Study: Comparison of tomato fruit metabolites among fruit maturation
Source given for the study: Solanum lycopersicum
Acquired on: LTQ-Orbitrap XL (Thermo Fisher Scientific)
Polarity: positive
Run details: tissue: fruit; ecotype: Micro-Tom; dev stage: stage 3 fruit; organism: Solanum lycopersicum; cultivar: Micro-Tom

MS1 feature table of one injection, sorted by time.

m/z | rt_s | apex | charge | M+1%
388.175 | 1229 | 9.3e4 | - | -
678.273 | 1229 | 5.9e4 | - | -
568.239 | 1231 | 3.3e5 | 1 | 25
994.522 | 1231 | 2.8e5 | 1 | 61
209.117 | 1231 | 1.4e5 | - | -
1295.119 | 1231 | 1.4e5 | - | -
482.759 | 1231 | 1.2e5 | - | -
549.296 | 1231 | 1.1e5 | 2 | 56
685.198 | 1231 | 1.0e5 | - | -
671.268 | 1231 | 9.4e4 | - | -
551.212 | 1231 | 9.4e4 | - | -
1080.558 | 1231 | 6.1e4 | - | -
496.239 | 1231 | 5.3e4 | - | -
1289.119 | 1232 | 3.6e5 | 2 | 205
1285.611 | 1232 | 2.8e5 | 2 | 132
416.738 | 1232 | 1.3e5 | - | -
859.421 | 1232 | 1.3e5 | - | -
199.238 | 1232 | 1.2e5 | - | -
497.764 | 1232 | 8.5e4 | - | -
857.745 | 1232 | 6.9e4 | - | -
737.818 | 1232 | 5.4e4 | - | -
853.414 | 1234 | 2.7e5 | 3 | 117
869.065 | 1234 | 2.6e5 | - | -
1277.279 | 1234 | 1.5e5 | - | -
289.092 | 1234 | 1.2e5 | - | -
142.235 | 1234 | 8.9e4 | - | -
142.180 | 1234 | 7.0e4 | - | -
1138.564 | 1235 | 3.0e5 | 1 | 69
327.499 | 1235 | 2.0e5 | - | -
918.506 | 1235 | 1.9e5 | 1 | 38
1271.708 | 1235 | 1.3e5 | - | -
577.525 | 1235 | 1.2e5 | - | -
663.769 | 1235 | 1.2e5 | - | -
577.630 | 1235 | 1.1e5 | - | -
199.236 | 1235 | 1.0e5 | - | -
189.732 | 1235 | 1.0e5 | - | -
1291.625 | 1235 | 8.2e4 | - | -
1277.949 | 1235 | 7.2e4 | - | -
644.795 | 1235 | 7.1e4 | - | -
496.877 | 1235 | 6.4e4 | - | -
